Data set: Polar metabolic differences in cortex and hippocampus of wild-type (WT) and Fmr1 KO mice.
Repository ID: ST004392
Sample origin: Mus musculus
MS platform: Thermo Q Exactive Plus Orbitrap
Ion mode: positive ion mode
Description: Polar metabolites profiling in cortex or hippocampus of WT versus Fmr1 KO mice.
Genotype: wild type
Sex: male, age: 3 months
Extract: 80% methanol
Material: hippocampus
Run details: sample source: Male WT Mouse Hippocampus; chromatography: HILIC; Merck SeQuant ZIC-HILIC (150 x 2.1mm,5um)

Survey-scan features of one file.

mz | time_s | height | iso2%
201.016 | 454 | 3.6e5 | -
144.982 | 454 | 3.2e5 | -
293.063 | 454 | 3.0e5 | -
372.083 | 454 | 1.9e5 | -
284.197 | 454 | 1.7e5 | -
179.126 | 454 | 1.6e5 | -
146.980 | 454 | 1.4e5 | -
389.104 | 454 | 1.4e5 | -
738.633 | 454 | 1.3e5 | -
255.107 | 454 | 1.2e5 | -
400.132 | 454 | 1.1e5 | -
81.045 | 454 | 8.9e4 | -
280.162 | 454 | 8.2e4 | -
358.170 | 454 | 7.9e4 | -
294.145 | 454 | 7.2e4 | -
689.202 | 456 | 4.2e5 | -
291.155 | 456 | 3.5e5 | -
350.101 | 456 | 3.1e5 | -
275.135 | 456 | 3.0e5 | -
340.198 | 456 | 2.0e5 | -
82.014 | 456 | 1.5e5 | -
422.105 | 456 | 1.4e5 | -
147.076 | 456 | 1.3e5 | -
855.258 | 456 | 1.2e5 | -
120.102 | 456 | 6.3e4 | -
351.158 | 457 | 1.3e5 | -
378.150 | 457 | 1.0e5 | -
144.138 | 459 | 8.7e4 | -
263.074 | 460 | 5.6e5 | -
176.128 | 460 | 3.3e5 | -
192.050 | 460 | 3.1e5 | -
689.356 | 460 | 2.5e5 | -
205.118 | 460 | 1.8e5 | -
183.086 | 460 | 1.4e5 | -
279.047 | 460 | 9.8e4 | -
230.113 | 460 | 9.0e4 | -
362.101 | 462 | 5.3e5 | -
640.045 | 462 | 3.2e5 | -
314.084 | 462 | 2.8e5 | -
402.094 | 462 | 2.3e5 | -
187.108 | 462 | 2.0e5 | -
247.140 | 462 | 1.9e5 | -
219.098 | 462 | 1.8e5 | -
260.171 | 462 | 1.7e5 | -
766.518 | 462 | 1.4e5 | -
395.159 | 462 | 1.1e5 | -
746.384 | 463 | 5.3e5 | -
174.076 | 463 | 4.1e5 | -
746.132 | 463 | 1.8e5 | -
252.144 | 463 | 1.7e5 | -
102.128 | 463 | 1.3e5 | -
215.154 | 464 | 7.6e5 | -
746.300 | 464 | 6.6e5 | -
296.066 | 464 | 4.5e5 | -
639.974 | 464 | 4.1e5 | -
114.055 | 464 | 2.6e5 | -
161.092 | 464 | 2.5e5 | -
688.114 | 464 | 2.1e5 | -
129.055 | 464 | 1.8e5 | -
746.718 | 464 | 1.6e5 | -
233.149 | 464 | 1.6e5 | -
128.071 | 464 | 1.4e5 | -
337.160 | 464 | 1.2e5 | -
137.046 | 466 | 7.6e5 | -
688.970 | 466 | 6.8e5 | -
349.117 | 466 | 6.6e5 | -
746.468 | 466 | 6.1e5 | -
689.125 | 466 | 5.5e5 | -
87.092 | 466 | 2.8e5 | -
204.123 | 466 | 2.7e5 | -
256.081 | 466 | 1.8e5 | -
214.071 | 466 | 9.7e4 | -
276.191 | 467 | 4.3e5 | -
97.029 | 467 | 9.0e4 | -
814.327 | 469 | 6.9e5 | -
258.088 | 469 | 5.2e5 | -
814.236 | 469 | 3.9e5 | -
355.170 | 469 | 3.7e5 | -
283.110 | 469 | 3.1e5 | -
333.569 | 469 | 2.6e5 | -
223.081 | 469 | 2.4e5 | -
121.029 | 469 | 2.2e5 | -
589.198 | 469 | 1.3e5 | -
290.134 | 470 | 3.0e5 | -
125.000 | 472 | 7.7e5 | -
746.635 | 472 | 7.2e5 | -
361.087 | 472 | 5.4e5 | -
895.357 | 472 | 4.0e5 | -
689.433 | 472 | 2.7e5 | -
559.157 | 472 | 2.2e5 | -
746.550 | 473 | 7.5e5 | -
265.085 | 473 | 5.9e5 | -
258.067 | 474 | 6.7e5 | -
258.149 | 474 | 4.0e5 | -
605.172 | 474 | 3.7e5 | -
258.245 | 474 | 3.3e5 | -
426.047 | 474 | 3.2e5 | -
262.102 | 476 | 5.1e5 | -
370.052 | 480 | 4.5e5 | -
132.101 | 482 | 7.3e5 | -
